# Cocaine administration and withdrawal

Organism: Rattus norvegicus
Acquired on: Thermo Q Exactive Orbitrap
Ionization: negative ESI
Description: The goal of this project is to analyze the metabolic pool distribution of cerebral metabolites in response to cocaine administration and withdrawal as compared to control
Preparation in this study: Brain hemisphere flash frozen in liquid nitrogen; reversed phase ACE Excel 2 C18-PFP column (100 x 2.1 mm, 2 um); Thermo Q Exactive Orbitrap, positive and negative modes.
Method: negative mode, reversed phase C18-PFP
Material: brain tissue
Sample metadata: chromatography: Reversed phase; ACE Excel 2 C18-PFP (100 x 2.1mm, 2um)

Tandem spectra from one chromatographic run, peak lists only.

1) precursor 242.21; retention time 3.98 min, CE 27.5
                  mass relative abundance [%]
=============================================
                181.15                     67
                182.16                      5
                197.25                      1
                198.13                      1
                198.96                      1
                213.00                      1
                224.23                      7
                225.13                    100
                226.21                     13

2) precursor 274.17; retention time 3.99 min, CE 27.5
                  mass relative abundance [%]
=============================================
                199.93                      6
                230.16                    100
                231.20                     12
                255.18                      1

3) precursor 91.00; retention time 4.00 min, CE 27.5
                  mass relative abundance [%]
=============================================
                 58.97                      5
                 71.04                      9
                 89.02                      4
                 90.90                    100

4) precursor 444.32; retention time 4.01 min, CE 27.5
                  mass relative abundance [%]
=============================================
                128.07                     12
                180.94                     12
                225.12                     19
                314.32                     56
                315.16                     50
                382.20                     13
                400.25                    100
                401.31                     24
                426.23                     96
                427.25                     31

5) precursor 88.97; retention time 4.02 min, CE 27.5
                  mass relative abundance [%]
=============================================
                 87.92                      4
                 88.99                    100

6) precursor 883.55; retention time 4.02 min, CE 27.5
                  mass relative abundance [%]
=============================================
                536.43                      3
                542.20                      3
                632.44                      3
                673.43                      5
                708.44                      4
                709.32                      2
                735.66                      2
                752.43                    100
                753.57                     42
                839.55                      2

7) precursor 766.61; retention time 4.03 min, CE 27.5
                  mass relative abundance [%]
=============================================
                725.59                     36
                726.31                     18
                735.57                     40
                741.52                     40
                742.19                     30
                745.64                     47
                746.67                     20
                750.70                     26
                751.69                    100
                756.22                     64

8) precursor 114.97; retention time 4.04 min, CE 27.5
                  mass relative abundance [%]
=============================================
                 70.98                      7
                 96.95                      2
                114.91                    100

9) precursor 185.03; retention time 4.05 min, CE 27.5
                  mass relative abundance [%]
=============================================
                 89.01                     45
                 96.75                     17
                115.02                     31
                123.13                     11
                140.16                     19
                141.02                     88
                157.14                      9
                166.00                     21
                166.94                    100
                185.23                     62

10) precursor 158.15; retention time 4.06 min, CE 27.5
                  mass relative abundance [%]
=============================================
                158.10                    100

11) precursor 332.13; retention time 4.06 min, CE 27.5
                  mass relative abundance [%]
=============================================
                119.85                      4
                167.09                      5
                211.17                     13
                245.08                    100
                246.08                      5
                287.10                      2
                313.32                      2

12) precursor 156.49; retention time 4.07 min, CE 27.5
                  mass relative abundance [%]
=============================================
                 74.98                      1
                100.86                      1
                111.09                      1
                112.03                      1
                113.12                      1
                127.10                      1
                129.16                      1
                138.17                      1
                156.30                    100

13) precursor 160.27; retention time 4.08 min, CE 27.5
                  mass relative abundance [%]
=============================================
                159.16                    100
                160.15                     17

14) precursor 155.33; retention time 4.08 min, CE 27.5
                  mass relative abundance [%]
=============================================
                101.05                      1
                110.92                      1
                125.01                      1
                136.33                      1
                137.11                      3
                155.10                    100

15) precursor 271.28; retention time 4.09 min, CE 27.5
                  mass relative abundance [%]
=============================================
                158.31                      1
                209.14                     88
                210.23                     14
                213.25                      2
                224.15                      1
                226.21                      2
                227.21                      3
                253.07                    100
                254.18                     19

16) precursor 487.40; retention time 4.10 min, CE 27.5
                  mass relative abundance [%]
=============================================
                166.99                      9
                195.04                      8
                324.46                     11
                407.51                      9
                413.77                     10
                442.61                     15
                444.15                     11
                468.18                     16
                469.25                    100
                470.32                     19

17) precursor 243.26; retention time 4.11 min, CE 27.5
                  mass relative abundance [%]
=============================================
                 78.87                    100
                 96.87                      1
                198.15                      2
                199.29                      2
                225.28                      4

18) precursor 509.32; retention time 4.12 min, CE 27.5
                  mass relative abundance [%]
=============================================
                389.25                     26
                390.49                      6
                447.27                      2
                473.30                     16
                474.26                      5
                491.28                    100
                492.24                     32
                509.13                      2

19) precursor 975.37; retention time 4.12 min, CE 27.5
                  mass relative abundance [%]
=============================================
                487.27                    100
                567.22                     36

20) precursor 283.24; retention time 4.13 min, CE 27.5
                  mass relative abundance [%]
=============================================
                221.20                    100
                222.28                     14
                239.24                      1
                265.12                     65
                266.19                     10

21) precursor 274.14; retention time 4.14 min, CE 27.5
                  mass relative abundance [%]
=============================================
                199.99                    100
                200.89                      1

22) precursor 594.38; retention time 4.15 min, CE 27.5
                  mass relative abundance [%]
=============================================
                478.27                      2
                496.30                     58
                497.46                     18
                514.32                     31
                515.48                      7
                528.45                      3
                549.39                      1
                558.19                      2
                576.31                    100
                577.37                     27

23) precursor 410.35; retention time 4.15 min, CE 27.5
                  mass relative abundance [%]
=============================================
                127.96                     15
                145.94                      1
                281.17                     77
                282.32                     11
                305.21                      2
                366.20                     10
                367.30                      3
                391.18                      3
                392.22                    100
                393.31                     16

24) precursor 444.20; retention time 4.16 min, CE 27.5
                  mass relative abundance [%]
=============================================
                127.97                     30
                145.96                     25
                271.25                     18
                314.24                     14
                315.22                     65
                316.19                     11
                400.24                     48
                401.37                      9
                426.17                    100
                427.17                     21

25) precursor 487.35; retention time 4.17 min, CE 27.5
                  mass relative abundance [%]
=============================================
                227.13                     12
                398.47                      4
                400.36                      5
                442.06                     10
                444.17                    100
                450.88                      5
                455.33                      5
                468.27                      9
                469.31                     21
                470.18                     16

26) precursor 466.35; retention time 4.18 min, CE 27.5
                  mass relative abundance [%]
=============================================
                168.04                     94
                299.20                     55
                300.22                     13
                337.19                      8
                379.43                      9
                406.06                      6
                422.34                     31
                423.28                      9
                448.21                    100
                449.31                     11

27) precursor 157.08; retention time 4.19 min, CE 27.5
                  mass relative abundance [%]
=============================================
                 98.94                      1
                111.06                      1
                112.23                      1
                113.06                      5
                124.95                      2
                127.02                      1
                138.05                      1
                139.02                      3
                157.06                    100

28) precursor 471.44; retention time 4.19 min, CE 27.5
                  mass relative abundance [%]
=============================================
                339.08                     11
                352.34                     46
                356.28                     18
                396.31                    100
                397.32                     22
                409.27                     54
                427.29                     55
                428.39                     11
                453.27                     38
                454.39                     17

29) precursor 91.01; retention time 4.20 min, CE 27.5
                  mass relative abundance [%]
=============================================
                 58.98                      6
                 70.97                      6
                 89.02                      3
                 90.99                    100

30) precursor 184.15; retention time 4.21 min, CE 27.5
                  mass relative abundance [%]
=============================================
                 89.04                     69
                100.90                     25
                138.95                    100
                139.92                     23
                140.99                     56
                153.07                     16
                154.06                     19
                164.95                     68
                166.21                     12
                167.07                     18

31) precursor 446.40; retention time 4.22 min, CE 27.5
                  mass relative abundance [%]
=============================================
                128.01                     25
                146.07                     11
                273.23                     25
                317.07                     17
                401.37                      6
                402.29                     45
                403.26                     13
                427.27                      9
                428.23                    100
                429.36                     27

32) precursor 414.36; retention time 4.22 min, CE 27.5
                  mass relative abundance [%]
=============================================
                277.21                     14
                321.35                     13
                339.32                     87
                340.29                     17
                352.29                     67
                353.44                     17
                357.31                      9
                370.37                     49
                396.28                    100
                397.27                     23

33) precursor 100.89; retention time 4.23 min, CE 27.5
                  mass relative abundance [%]
=============================================
                 56.94                     11
                101.03                    100

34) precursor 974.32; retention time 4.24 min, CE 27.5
                  mass relative abundance [%]
=============================================
                400.22                     38
                530.39                     17
                800.02                     26
                903.32                     22
                929.27                     96
                931.19                     47
                944.84                     24
                951.46                     55
                955.30                    100
                957.65                     56

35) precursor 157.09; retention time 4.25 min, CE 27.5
                  mass relative abundance [%]
=============================================
                 98.98                      1
                112.15                      1
                113.02                      5
                117.04                      1
                124.94                      1
                127.10                      1
                128.98                      1
                138.99                      5
                157.05                    100

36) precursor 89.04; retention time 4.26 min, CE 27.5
                  mass relative abundance [%]
=============================================
                 88.07                      3
                 88.96                    100

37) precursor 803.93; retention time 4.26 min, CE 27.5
                  mass relative abundance [%]
=============================================
                763.33                     36
                763.99                     31
                773.37                     56
                779.41                     82
                783.49                     64
                784.43                     30
                787.78                     24
                788.88                     72
                789.65                    100
                793.75                     41

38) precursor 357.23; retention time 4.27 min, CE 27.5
                  mass relative abundance [%]
=============================================
                277.33                     13
                278.33                      3
                295.12                      3
                313.24                      1
                321.26                     21
                322.25                      5
                339.29                    100
                340.26                     19

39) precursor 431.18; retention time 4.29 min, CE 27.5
                  mass relative abundance [%]
=============================================
                159.94                    100
                161.07                     18
                288.24                      8
                304.08                     39
                304.96                     10
                386.20                      4
                391.18                      8
                412.02                      5
                413.31                      6
                414.22                      4

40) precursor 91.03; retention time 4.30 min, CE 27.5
                  mass relative abundance [%]
=============================================
                 59.03                      5
                 71.05                      6
                 89.03                      3
                 90.85                    100

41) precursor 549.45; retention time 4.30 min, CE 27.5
                  mass relative abundance [%]
=============================================
                233.15                      2
                305.12                      2
                463.39                    100
                464.49                     24
                487.35                     64
                488.48                     21
                505.43                      3
                506.36                      3
                531.44                     55
                532.50                     15

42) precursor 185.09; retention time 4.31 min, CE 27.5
                  mass relative abundance [%]
=============================================
                 88.97                     10
                 97.01                      3
                115.13                      3
                123.01                      6
                139.08                     10
                139.89                     13
                141.05                     32
                166.89                    100
                167.90                      3
                185.04                     39

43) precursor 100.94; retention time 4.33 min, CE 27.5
                  mass relative abundance [%]
=============================================
                 57.00                      9
                100.92                    100

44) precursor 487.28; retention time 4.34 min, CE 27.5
                  mass relative abundance [%]
=============================================
                361.42                     78
                383.52                     61
                389.34                     30
                442.24                    100
                443.19                     63
                444.26                     99
                455.22                     30
                466.12                     34
                468.42                     99
                469.35                     68

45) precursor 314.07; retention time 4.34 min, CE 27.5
                  mass relative abundance [%]
=============================================
                183.04                     22
                192.46                      2
                227.15                      9
                247.01                      4
                270.02                    100
                272.98                     22
                273.97                      7
                274.98                      7
                295.12                      3
                297.02                      4

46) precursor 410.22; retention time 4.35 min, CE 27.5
                  mass relative abundance [%]
=============================================
                127.98                     33
                128.92                      5
                252.14                      6
                281.21                    100
                282.20                     11
                365.28                      5
                366.19                     22
                367.36                      5
                391.32                      4
                392.22                      6

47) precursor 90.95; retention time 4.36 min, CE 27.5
                  mass relative abundance [%]
=============================================
                 59.04                      4
                 70.90                      4
                 88.94                      2
                 90.99                    100

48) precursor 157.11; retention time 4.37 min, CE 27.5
                  mass relative abundance [%]
=============================================
                 97.01                      1
                 99.00                      1
                101.06                      1
                113.00                      5
                127.00                      1
                138.14                      1
                139.09                      7
                157.01                    100

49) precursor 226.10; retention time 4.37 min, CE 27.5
                  mass relative abundance [%]
=============================================
                 82.96                      3
                153.08                      3
                167.12                      3
                181.14                      3
                182.15                     11
                183.18                      4
                184.07                    100
                185.06                      5
                207.05                      3
                208.00                      2

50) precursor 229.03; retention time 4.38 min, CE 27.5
                  mass relative abundance [%]
=============================================
                110.96                    100
                154.90                      7
                167.10                      2
                169.27                      1
                184.23                      5
                184.88                     20
                186.15                      1
                188.95                     16
                189.87                      1
                211.09                      7

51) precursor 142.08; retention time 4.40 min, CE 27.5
                  mass relative abundance [%]
=============================================
                 70.95                      3
                 96.98                      4
                 99.97                      1
                100.92                      9
                113.07                      2
                113.86                      2
                123.01                      3
                127.11                      5
                133.08                      1
                142.01                    100

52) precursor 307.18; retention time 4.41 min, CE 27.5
                  mass relative abundance [%]
=============================================
                233.10                      4
                245.19                      6
                257.27                      4
                259.12                    100
                260.16                     15
                261.19                     90
                262.27                     15
                263.14                      4
                279.13                      9
                289.18                      8

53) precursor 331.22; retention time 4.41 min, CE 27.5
                  mass relative abundance [%]
=============================================
                161.95                     62
                189.14                      8
                243.19                     29
                244.34                      5
                269.18                     61
                270.21                     12
                287.17                    100
                288.20                     14
                313.29                     37
                314.23                      8

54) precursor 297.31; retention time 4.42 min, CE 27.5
                  mass relative abundance [%]
=============================================
                209.97                      3
                235.14                    100
                236.17                     20
                253.29                      4
                254.09                      1
                265.10                      1
                278.32                      6
                279.15                     52
                280.18                     12
                281.01                      4

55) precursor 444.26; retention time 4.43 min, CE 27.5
                  mass relative abundance [%]
=============================================
                128.01                     65
                146.03                     69
                271.14                     42
                315.18                    100
                316.09                     14
                400.24                     49
                401.24                     13
                425.55                     18
                426.19                     92
                427.28                     55

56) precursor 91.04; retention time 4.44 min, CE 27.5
                  mass relative abundance [%]
=============================================
                 58.92                      4
                 70.82                      6
                 75.01                      1
                 88.92                      3
                 90.85                    100

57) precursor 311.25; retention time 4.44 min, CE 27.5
                  mass relative abundance [%]
=============================================
                200.12                      6
                232.14                     14
                247.17                     14
                248.20                     65
                249.35                      5
                267.19                     91
                268.27                     15
                292.21                     48
                293.21                    100
                294.21                     19

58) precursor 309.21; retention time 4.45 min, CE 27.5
                  mass relative abundance [%]
=============================================
                139.14                      1
                177.22                      1
                198.01                      1
                247.19                    100
                248.24                     14
                265.13                      5
                291.22                     58
                292.21                      8

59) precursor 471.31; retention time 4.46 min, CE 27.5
                  mass relative abundance [%]
=============================================
                328.87                     33
                331.44                     20
                341.33                     32
                396.20                     27
                427.29                     33
                439.16                     19
                448.42                     38
                452.25                     80
                453.22                    100
                454.18                     59

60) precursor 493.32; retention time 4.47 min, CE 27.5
                  mass relative abundance [%]
=============================================
                331.34                      4
                357.67                      3
                373.24                     11
                449.21                      4
                450.25                      6
                461.01                      3
                470.36                      4
                474.61                     14
                475.29                    100
                476.24                     34
